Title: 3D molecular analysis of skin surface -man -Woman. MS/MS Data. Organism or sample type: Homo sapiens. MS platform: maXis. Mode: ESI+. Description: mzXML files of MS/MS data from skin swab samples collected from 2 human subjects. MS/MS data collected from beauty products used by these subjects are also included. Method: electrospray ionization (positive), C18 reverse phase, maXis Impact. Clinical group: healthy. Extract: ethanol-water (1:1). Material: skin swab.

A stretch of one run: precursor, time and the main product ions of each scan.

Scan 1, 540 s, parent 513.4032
191.1089 <630>
209.1269 <753>
274.7918 <799>
373.9826 <707>
410.0089 <722>
413.1517 <599>
439.8831 <661>
446.9787 <676>
500.5956 <907>
511.4501 <999>

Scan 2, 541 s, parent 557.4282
125.0626 <672>
133.0891 <723>
279.7098 <758>
349.4270 <689>
354.8838 <740>
385.4742 <999>
443.3546 <706>
549.3640 <826>
555.0654 <809>
555.8488 <706>

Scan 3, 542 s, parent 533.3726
226.9513 <125>
297.2801 <138>
327.2443 <130>
436.1382 <136>
477.2846 <128>
491.3534 <125>
501.2411 <147>
530.8668 <136>
531.3591 <223>
533.3805 <999>

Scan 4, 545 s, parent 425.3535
157.0933 <917>
158.9748 <999>
184.8952 <978>
220.1927 <693>
223.8076 <673>
315.2622 <999>
388.1246 <877>
408.1909 <571>
409.3819 <489>
423.2255 <754>

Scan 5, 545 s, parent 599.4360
77.0344 <749>
168.1684 <999>
226.9501 <676>
228.2091 <617>
362.9297 <779>
517.9868 <646>
575.6846 <852>
596.5053 <602>
596.8787 <602>
597.3359 <705>

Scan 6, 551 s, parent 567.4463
214.1535 <240>
225.0211 <259>
226.9512 <471>
294.9374 <438>
362.9242 <999>
430.9120 <570>
523.5369 <330>
564.3520 <815>
564.8543 <584>
565.8531 <641>

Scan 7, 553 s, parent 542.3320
200.9479 <666>
352.7947 <511>
390.9252 <523>
404.9173 <999>
406.8527 <511>
481.3590 <630>
496.0013 <761>
507.3769 <535>
538.8711 <535>
540.4789 <987>

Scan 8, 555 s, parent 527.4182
226.9613 <779>
254.1357 <999>
295.2864 <796>
305.9667 <796>
420.8987 <898>
428.3467 <796>
454.2374 <779>
476.0248 <779>
525.4075 <982>
525.8347 <948>

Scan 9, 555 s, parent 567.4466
155.8956 <187>
226.9524 <999>
268.2100 <183>
284.8563 <180>
362.9238 <460>
430.9118 <259>
442.4543 <230>
564.7059 <187>
564.8878 <259>
565.6996 <198>

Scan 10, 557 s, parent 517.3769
233.1158 <999>
242.9265 <742>
299.9119 <443>
311.9355 <340>
378.9497 <340>
414.8414 <402>
446.3371 <567>
515.1603 <443>
515.3656 <629>
515.4766 <350>

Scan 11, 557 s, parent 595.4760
210.9302 <594>
226.9544 <999>
288.2057 <582>
360.3233 <582>
386.2649 <569>
430.9301 <557>
508.3794 <569>
571.3766 <607>
572.0381 <569>
593.4142 <734>

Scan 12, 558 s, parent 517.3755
178.9974 <494>
226.9519 <528>
226.9706 <563>
233.1133 <999>
234.1133 <769>
236.1276 <517>
362.9274 <654>
386.8637 <528>
513.9594 <585>
515.8518 <574>

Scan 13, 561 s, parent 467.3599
133.1076 <519>
228.1551 <584>
253.9995 <818>
294.7090 <636>
356.2955 <467>
397.2871 <480>
400.2521 <454>
429.3672 <999>
431.8309 <597>
465.3219 <532>

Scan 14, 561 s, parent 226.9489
121.0774 <364>
143.9566 <349>
158.9615 <999>
161.1733 <240>
169.1585 <403>
184.9907 <256>
186.9552 <155>
225.1049 <387>

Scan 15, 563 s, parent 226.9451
90.9798 <448>
158.9651 <999>
159.9652 <333>
167.1454 <510>
179.9731 <333>
188.0808 <552>
211.1236 <468>
225.1377 <437>

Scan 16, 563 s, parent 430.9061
93.0704 <141>
158.9623 <135>
209.9367 <144>
218.0244 <127>
226.9526 <999>
227.9585 <110>
292.9189 <104>
294.9311 <133>
429.3028 <104>
429.3857 <130>

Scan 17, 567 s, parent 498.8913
158.9664 <124>
226.9513 <999>
228.9543 <160>
257.2566 <131>
294.9328 <160>
296.9940 <116>
298.0309 <106>
362.9189 <337>
484.1337 <113>
496.8194 <139>

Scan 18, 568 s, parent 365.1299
127.0373 <55>
146.9803 <54>
158.9633 <191>
226.9478 <242>
252.1108 <54>
262.2702 <54>
297.2375 <50>
297.8315 <53>
363.1730 <69>
365.1349 <999>

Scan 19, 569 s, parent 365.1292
78.9377 <330>
94.8644 <495>
158.9678 <408>
226.9524 <999>
252.8737 <321>
282.2314 <295>
356.7340 <339>
361.8459 <139>
363.2228 <417>
363.2466 <313>

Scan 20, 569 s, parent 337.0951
132.9878 <653>
148.8446 <419>
169.0493 <580>
213.1987 <567>
226.2224 <444>
226.7825 <530>
284.2412 <370>
303.3188 <999>
321.3120 <395>

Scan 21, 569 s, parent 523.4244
226.9534 <684>
252.7631 <718>
263.1970 <999>
301.1631 <649>
304.7973 <596>
355.2507 <613>
410.2070 <701>
430.1519 <596>
456.8361 <684>
520.3919 <684>

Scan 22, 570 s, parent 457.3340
151.1286 <777>
170.9150 <611>
296.7171 <611>
345.2200 <648>
380.9811 <684>
448.8060 <666>
455.3195 <999>
455.3414 <851>
455.3530 <648>
455.3896 <740>

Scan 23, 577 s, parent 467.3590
136.0372 <755>
158.9620 <955>
261.0672 <999>
338.1675 <666>
372.0833 <822>
376.2296 <733>
429.3724 <755>
464.0971 <866>
464.2257 <711>
465.3823 <999>

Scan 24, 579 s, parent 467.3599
124.9645 <527>
175.1143 <944>
199.1206 <999>
218.7592 <545>
226.9604 <871>
235.1276 <871>
421.1675 <708>
448.3552 <490>
454.9368 <708>
465.3944 <636>

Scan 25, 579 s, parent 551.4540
131.0782 <644>
242.9217 <678>
291.0092 <728>
304.2140 <661>
352.9924 <948>
427.2427 <694>
507.2742 <813>
511.9966 <678>
531.3569 <745>
549.4147 <999>

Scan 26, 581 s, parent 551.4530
226.9509 <692>
255.2283 <661>
298.3474 <799>
314.7994 <615>
532.0371 <707>
540.6984 <784>
548.4782 <722>
548.8792 <692>
549.3627 <814>
549.4410 <999>

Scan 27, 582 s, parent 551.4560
271.7058 <216>
298.3382 <216>
515.3581 <233>
527.9545 <212>
531.6837 <174>
532.0415 <207>
532.6846 <250>
549.4637 <262>
549.4995 <203>
551.4586 <999>

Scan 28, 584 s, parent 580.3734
263.1267 <566>
444.4244 <589>
447.9050 <522>
503.2847 <544>
533.3834 <489>
537.3947 <511>
576.9049 <533>
578.3741 <999>
578.4879 <788>
578.8564 <988>

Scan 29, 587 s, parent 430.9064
156.9485 <57>
158.9618 <83>
226.9507 <999>
227.1938 <80>
227.9612 <116>
275.1449 <93>
300.0215 <69>
311.2883 <66>
362.9279 <104>
365.1392 <72>

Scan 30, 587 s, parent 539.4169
226.9536 <98>
265.9619 <117>
268.9402 <127>
460.8739 <101>
504.2439 <101>
536.0101 <111>
537.4349 <117>
537.6154 <117>
537.8918 <103>
539.4236 <999>

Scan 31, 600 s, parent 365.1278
86.1179 <397>
158.9620 <999>
201.8684 <182>
225.7797 <114>
232.8928 <659>
309.0726 <284>
317.8822 <409>
362.6834 <704>

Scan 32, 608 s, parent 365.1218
220.9403 <660>
232.9173 <593>
288.7255 <339>
296.1555 <576>
301.9932 <542>
302.2768 <457>
319.9119 <356>
328.8881 <999>
340.3967 <423>
340.7383 <440>

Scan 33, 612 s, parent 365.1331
79.8974 <306>
146.9592 <115>
226.9418 <191>
251.1175 <186>
259.1125 <164>
279.0776 <240>
300.9219 <186>
365.1326 <999>

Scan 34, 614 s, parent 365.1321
176.8369 <179>
242.8670 <155>
244.1093 <118>
277.9191 <145>
282.9720 <138>
331.0507 <192>
347.3629 <125>
362.6917 <169>
363.2643 <209>
365.1328 <999>
